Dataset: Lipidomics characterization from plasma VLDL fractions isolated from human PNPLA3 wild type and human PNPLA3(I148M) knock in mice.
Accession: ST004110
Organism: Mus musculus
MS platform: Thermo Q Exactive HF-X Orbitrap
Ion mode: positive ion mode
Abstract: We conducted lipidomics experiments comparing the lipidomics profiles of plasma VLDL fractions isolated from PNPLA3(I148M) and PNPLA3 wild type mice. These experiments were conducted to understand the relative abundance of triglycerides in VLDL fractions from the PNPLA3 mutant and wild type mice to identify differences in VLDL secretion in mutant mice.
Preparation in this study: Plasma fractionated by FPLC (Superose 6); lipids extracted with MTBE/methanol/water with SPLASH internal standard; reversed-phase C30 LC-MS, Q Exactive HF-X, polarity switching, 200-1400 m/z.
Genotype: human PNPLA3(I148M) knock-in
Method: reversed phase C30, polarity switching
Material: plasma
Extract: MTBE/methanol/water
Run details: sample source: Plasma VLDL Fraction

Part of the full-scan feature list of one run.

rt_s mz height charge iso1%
1273 967.8426 7.4e5 - -
1273 225.4462 6.4e5 - -
1273 213.1962 6.0e5 - -
1273 963.9067 5.7e5 - -
1273 213.0983 3.7e5 - -
1273 255.2179 3.0e5 - -
1273 248.1869 2.4e5 - -
1274 224.9417 6.4e5 - -
1274 1071.9404 3.7e5 - -
1274 455.3776 3.6e5 - -
1274 859.7620 3.5e5 - -
1274 860.7692 3.3e5 - -
1274 235.1302 3.0e5 - -
1274 411.3513 7.1e5 - -
1274 700.6057 5.9e5 - -
1274 603.5337 5.6e5 - -
1274 225.4528 4.8e5 - -
1274 420.3317 4.1e5 - -
1274 317.1569 4.1e5 - -
1274 223.1174 4.0e5 - -
1274 637.6250 3.7e5 1 63
1274 527.4354 3.6e5 - -
1274 540.4478 3.5e5 - -
1275 915.8160 6.2e5 - -
1275 212.1942 4.9e5 - -
1275 995.7959 4.8e5 - -
1275 229.1548 4.5e5 - -
1275 874.3074 4.3e5 - -
1275 561.5723 2.7e5 - -
1276 964.9105 3.7e5 - -
1276 295.1879 3.3e5 - -
1276 212.4445 2.9e5 - -
1277 212.1882 4.7e5 - -
1277 752.5216 3.0e5 - -
1277 689.6931 2.9e5 - -
1278 214.1300 3.2e5 - -
1278 746.6607 2.9e5 - -
1278 255.0854 2.6e5 - -
1279 997.8549 7.3e5 1 61
1279 932.7770 7.3e5 - -
1279 785.6711 5.8e5 - -
1279 938.8158 5.0e5 - -
1279 617.6347 4.2e5 1 41
1279 257.1608 2.0e5 - -
1279 221.1759 1.8e5 - -
1280 350.2666 3.8e5 - -
1280 205.0749 1.7e5 - -
1281 409.3123 2.9e5 - -
1281 207.0854 2.7e5 - -
1281 278.2689 1.8e5 - -
1282 912.8015 7.6e5 1 68
1282 723.6628 5.4e5 - -
1282 786.6807 4.9e5 - -
1282 688.6392 4.9e5 - -
1282 712.6038 3.5e5 - -
1282 399.3084 3.5e5 - -
1282 267.1567 1.7e5 - -
1282 385.2929 1.6e5 - -
1282 212.1395 1.6e5 - -
1282 376.3187 4.5e5 - -
1282 299.1099 4.1e5 - -
1282 230.1242 2.9e5 - -
1282 425.3666 2.4e5 - -
1282 551.2411 2.4e5 - -
1282 265.2387 2.2e5 - -
1282 437.1936 2.1e5 - -
1282 373.1834 2.0e5 - -
1282 228.1457 1.6e5 - -
1282 343.2457 1.5e5 - -
1282 240.1454 1.4e5 - -
1283 679.5756 5.8e5 - -
1283 328.2541 4.1e5 - -
1283 344.1763 3.1e5 - -
1283 365.1362 2.8e5 - -
1283 315.1777 2.7e5 - -
1283 237.1336 2.7e5 - -
1283 981.7900 1.8e5 - -
1283 369.2979 1.8e5 - -
1283 584.4747 1.7e5 - -
1283 329.1571 1.5e5 - -
1284 867.7419 5.5e5 1 55
1284 760.6678 5.1e5 - -
1284 275.1235 4.0e5 - -
1284 886.7865 4.0e5 1 80
1284 266.1729 3.3e5 - -
1284 241.0957 2.4e5 - -
1284 266.1966 1.6e5 - -
1284 381.3403 1.6e5 - -
1285 726.6138 2.9e5 - -
1285 415.3032 2.5e5 - -
1285 443.3346 2.5e5 - -
1285 215.1756 2.0e5 - -
1285 329.1935 1.9e5 - -
1285 542.4273 1.9e5 - -
1285 882.7922 1.8e5 - -
1286 955.7740 4.9e5 1 57
1286 227.1003 3.4e5 - -
1286 283.2245 3.1e5 - -
1286 680.5791 3.0e5 - -
1286 341.2663 2.9e5 - -
1286 841.7266 2.8e5 - -
1286 287.1467 2.4e5 - -
1286 770.6913 2.2e5 - -
1286 743.6784 2.1e5 - -
1286 204.1596 1.9e5 - -
1286 297.1672 1.8e5 - -
1286 311.2560 1.6e5 - -
1286 294.9389 1.5e5 - -
1287 392.3136 3.5e5 - -
1287 1021.8567 3.4e5 - -
1287 453.3257 1.7e5 - -
1287 477.4785 1.5e5 - -
1287 323.1828 1.5e5 - -
1288 215.1255 6.7e5 - -
1288 406.3293 3.4e5 - -
1288 1002.8495 3.1e5 1 91
1288 799.6513 2.5e5 - -
1288 751.6335 2.3e5 - -
1288 221.1012 2.2e5 - -
1288 591.5655 2.1e5 - -
1288 409.1984 1.9e5 - -
1288 740.7031 1.8e5 - -
1288 331.2094 1.8e5 - -
1288 990.8653 1.8e5 - -
1288 744.6748 1.6e5 - -
1288 320.2560 1.6e5 - -
1289 413.2663 4.4e5 - -
1289 337.1047 4.1e5 - -
1289 233.0787 3.4e5 - -
1289 685.4364 2.9e5 - -
1289 761.6718 2.3e5 - -
1289 939.8211 2.1e5 - -
1289 815.7151 2.0e5 - -
1289 705.5909 1.9e5 - -
1289 271.1765 1.6e5 - -
1289 535.5030 1.6e5 - -
1289 365.1926 1.5e5 - -
1289 457.2774 1.5e5 - -
1289 1021.1000 1.4e5 - -
1289 893.7589 6.1e5 1 49
1289 978.8464 5.4e5 1 78
1289 959.8406 3.4e5 1 53
1289 929.7590 3.3e5 1 60
1289 679.6358 2.4e5 - -
1290 215.0792 3.8e5 - -
1290 443.1834 3.2e5 - -
1290 549.5374 2.0e5 - -
1290 231.1201 1.7e5 - -
1290 248.1870 1.6e5 - -
1290 293.2088 1.4e5 - -
1291 957.7875 2.9e5 - -
1291 325.1985 1.7e5 - -
1291 940.8319 1.5e5 - -
1291 255.2181 1.4e5 - -
1292 517.2568 4.0e5 - -
1293 942.8487 3.5e5 - -
1293 438.2276 2.0e5 - -
1293 309.1306 1.8e5 - -
1293 218.1082 1.4e5 - -
1294 723.6630 4.9e5 - -
1294 937.0060 2.3e5 - -
1294 227.1867 2.3e5 - -
1294 600.4689 2.0e5 - -
1295 858.7929 5.7e5 1 50
1295 785.6879 3.1e5 - -
1295 923.7464 2.7e5 - -
1295 249.1559 1.9e5 - -
1295 587.5884 1.6e5 - -
1295 475.3936 1.6e5 - -
1296 931.7758 7.0e5 - -
1296 997.8602 6.6e5 1 68
1296 225.9567 2.3e5 - -
1296 209.1649 2.1e5 - -
1297 747.5242 6.4e5 - -
1297 225.6993 5.7e5 - -
1297 225.7062 4.2e5 - -
1297 241.1295 3.8e5 - -
1297 235.1553 3.5e5 - -
1297 225.9504 3.2e5 - -
1297 556.4428 2.8e5 - -
1297 703.6890 2.5e5 - -
1297 408.3685 6.6e5 - -
1297 232.1122 4.5e5 - -
1297 997.8120 4.1e5 - -
1297 229.1995 4.0e5 - -
1297 995.8027 3.2e5 - -
1297 971.8440 3.0e5 - -
1297 905.7594 2.8e5 - -
1297 289.1621 2.7e5 - -
1297 390.2981 2.5e5 - -
1297 430.3644 2.3e5 - -
1297 254.1611 2.1e5 - -
1297 341.1935 1.9e5 - -
1297 210.0852 1.8e5 - -
1297 255.1452 1.6e5 - -
1298 1033.9134 6.0e5 1 66
1298 918.8443 5.3e5 - -
1298 339.0515 3.5e5 - -
1298 255.0750 2.5e5 - -
1299 933.7877 6.9e5 1 60
1299 986.8902 3.8e5 - -
1299 345.1885 2.7e5 - -
1299 301.4882 2.5e5 - -
1299 341.1571 1.9e5 - -
1299 773.7875 1.9e5 - -
1299 207.1494 1.5e5 - -
1300 212.6920 4.0e5 - -
1300 248.1354 3.4e5 - -
1300 212.6979 3.2e5 - -
1300 965.0370 2.9e5 - -
1300 748.5250 2.9e5 - -
1300 388.2542 2.7e5 - -
1300 212.9433 2.5e5 - -
1300 871.7172 2.5e5 - -
1300 248.0455 2.4e5 - -
1300 1071.0606 2.3e5 - -
1300 638.6263 1.9e5 - -
1301 265.2387 3.0e5 - -
1301 381.3520 2.8e5 - -
1301 284.2948 2.6e5 - -
1301 893.8330 2.6e5 - -
1301 246.1205 2.5e5 - -
1301 217.1200 2.0e5 - -
1301 542.4264 2.0e5 - -
1301 446.3422 1.8e5 - -
1302 257.1244 5.5e5 - -
1302 325.1616 2.5e5 - -
1303 882.7967 7.7e5 1 66
1303 785.6546 6.8e5 1 70
1303 257.2264 6.1e5 - -
1303 215.1798 4.8e5 - -
1303 287.2732 4.1e5 - -
1303 219.2108 4.0e5 - -
1303 203.1797 3.5e5 - -
1303 233.2264 3.5e5 - -
1303 259.2420 3.4e5 - -
1303 717.7240 3.3e5 - -
1303 247.2421 3.2e5 - -
1303 938.8179 3.1e5 - -
1303 771.6714 2.7e5 - -
1303 392.2879 2.6e5 - -
1303 970.8610 2.4e5 - -
1303 222.1348 2.4e5 - -
1303 204.1595 2.2e5 - -
1303 213.0870 2.1e5 - -
1304 895.8088 6.3e5 1 62
1304 735.5489 4.0e5 - -
1304 551.5043 3.8e5 - -
1304 201.1598 3.5e5 - -
1304 273.2577 2.6e5 - -
1304 679.6355 2.5e5 - -
1304 265.2023 2.4e5 - -
1304 281.1597 2.2e5 - -
1304 295.2493 2.1e5 - -
1304 432.2385 1.9e5 - -
1304 212.1396 1.8e5 - -
1304 255.2180 1.8e5 - -
1304 830.7291 3.7e5 - -
1304 477.4785 2.2e5 - -
1304 791.6889 1.7e5 - -
1304 765.7197 1.6e5 - -
1304 293.1970 1.6e5 - -
1304 311.2078 1.4e5 - -
1305 829.7263 4.1e5 - -
1305 934.8270 4.0e5 - -
1305 875.7548 2.4e5 - -
1305 522.5080 1.5e5 - -
1306 246.1279 5.3e5 - -
1306 884.8058 3.7e5 1 42
1306 883.7619 3.1e5 - -
1306 241.0958 2.5e5 - -
1306 390.2981 2.5e5 - -
1306 259.1402 2.3e5 - -
1306 221.1015 2.1e5 - -
1306 373.1834 1.9e5 - -
1306 770.6918 1.8e5 - -
1307 283.2247 2.4e5 - -
1307 365.1362 2.2e5 - -
1307 761.6726 2.1e5 - -
1307 231.1200 1.9e5 - -
1307 551.2410 1.8e5 - -
1308 443.1833 3.2e5 - -
1308 299.1097 2.9e5 - -
1308 329.1935 1.8e5 - -
1308 769.6931 1.5e5 - -
1309 940.8329 2.9e5 - -
1309 266.1729 2.7e5 - -
1309 1004.8656 2.6e5 - -
1309 933.7895 2.2e5 - -
1309 249.1558 1.9e5 - -
1309 437.1933 1.7e5 - -
1309 406.2933 1.7e5 - -
1309 321.2644 1.5e5 - -
1309 343.2243 1.4e5 - -
1310 917.8365 6.8e5 - -
1310 679.5758 5.3e5 1 39
1310 399.3086 3.3e5 - -
1310 272.1549 3.2e5 - -
1310 1007.8654 2.8e5 - -
1310 685.4372 2.8e5 - -
1310 327.1779 2.0e5 - -
1310 785.6898 2.0e5 - -
1310 409.1984 1.8e5 - -
1310 270.1425 1.8e5 - -
1310 830.8037 1.7e5 - -
1310 466.3776 1.6e5 - -
1310 966.0409 1.4e5 - -
1310 266.1966 1.4e5 - -
1311 310.2353 5.5e5 - -
1311 980.8615 2.8e5 - -
1311 739.5738 2.4e5 - -
1311 1042.0276 2.4e5 - -
1311 961.8541 2.1e5 - -
1311 301.1264 1.7e5 - -
1311 914.8185 3.7e5 1 55
1311 858.7918 3.3e5 - -
1311 746.6596 3.0e5 - -
1311 895.7735 2.9e5 - -
1311 409.3125 2.5e5 - -
1311 287.1465 2.4e5 - -
1311 243.1568 2.1e5 - -
1311 415.3033 2.0e5 - -
1311 937.0055 1.9e5 - -
1311 725.6887 1.9e5 - -
1311 726.6115 1.7e5 - -
1311 751.6335 1.7e5 - -
1311 320.2560 1.6e5 - -
1311 311.1450 1.5e5 - -
1312 978.8497 6.0e5 1 81
1312 393.3204 4.6e5 - -
1312 213.1098 4.1e5 - -
1312 301.1621 2.2e5 - -
1312 395.3680 2.0e5 - -
1312 308.2435 1.8e5 - -
1312 1127.1247 1.7e5 - -
1312 214.1803 1.6e5 - -
1312 740.7028 1.5e5 - -
1313 944.8647 7.4e5 1 59
1313 283.0802 3.0e5 - -
1313 942.8484 2.7e5 - -
1313 1070.0593 2.5e5 - -
1314 910.8240 2.8e5 - -
1314 255.1450 1.7e5 - -
1315 364.3422 3.5e5 - -
1316 213.1598 5.9e5 - -
1316 239.1273 5.8e5 - -
1316 338.2174 4.6e5 - -
1316 265.0908 4.5e5 - -
1316 277.1284 4.4e5 - -
1316 278.2690 4.4e5 - -
1316 344.2282 3.3e5 - -
1316 343.1542 2.4e5 - -
1316 211.0967 2.3e5 - -
1316 263.1868 1.9e5 - -
1317 261.2576 6.6e5 - -
1317 205.1951 6.5e5 - -
1317 386.3781 6.4e5 - -
1317 336.3108 6.2e5 - -
1317 245.2263 6.0e5 - -
1317 299.2734 5.7e5 - -
1317 313.2886 5.7e5 - -
1317 493.4735 5.6e5 - -
1317 336.3258 5.5e5 - -
1317 235.2420 4.9e5 - -
1317 505.5094 4.9e5 - -
1317 723.5123 4.7e5 - -
1317 1010.9287 4.2e5 - -
1317 952.8341 4.1e5 - -
1317 288.2533 4.0e5 - -
1317 351.3298 3.5e5 - -
1317 666.6074 3.4e5 - -
1317 918.8413 3.2e5 - -
1317 371.3154 2.7e5 - -
1317 1043.9429 2.7e5 - -
1317 327.3034 2.5e5 - -
1317 535.5028 2.4e5 - -
1317 408.3324 2.3e5 - -
1317 542.4268 2.3e5 - -
1317 212.1395 1.8e5 - -
1317 663.6415 1.8e5 - -
1317 209.1649 1.7e5 - -
1318 1041.9377 6.9e5 - -
1318 681.4845 6.5e5 - -
1318 288.2765 6.2e5 - -
1318 711.5484 6.0e5 1 59
1318 231.1592 4.9e5 - -
1318 645.6659 4.6e5 1 61
1318 419.3157 4.4e5 - -
1318 964.9113 4.3e5 - -
1318 285.2574 4.1e5 - -
1318 221.2264 3.8e5 - -
1318 224.9418 3.4e5 - -
1318 234.2298 3.3e5 - -
1318 256.2270 2.9e5 - -
1318 509.4751 2.8e5 - -
1318 701.5827 2.6e5 - -
1318 714.6580 2.1e5 - -
1318 577.5138 2.1e5 - -
1318 593.5684 2.0e5 - -
1318 261.1962 2.0e5 - -
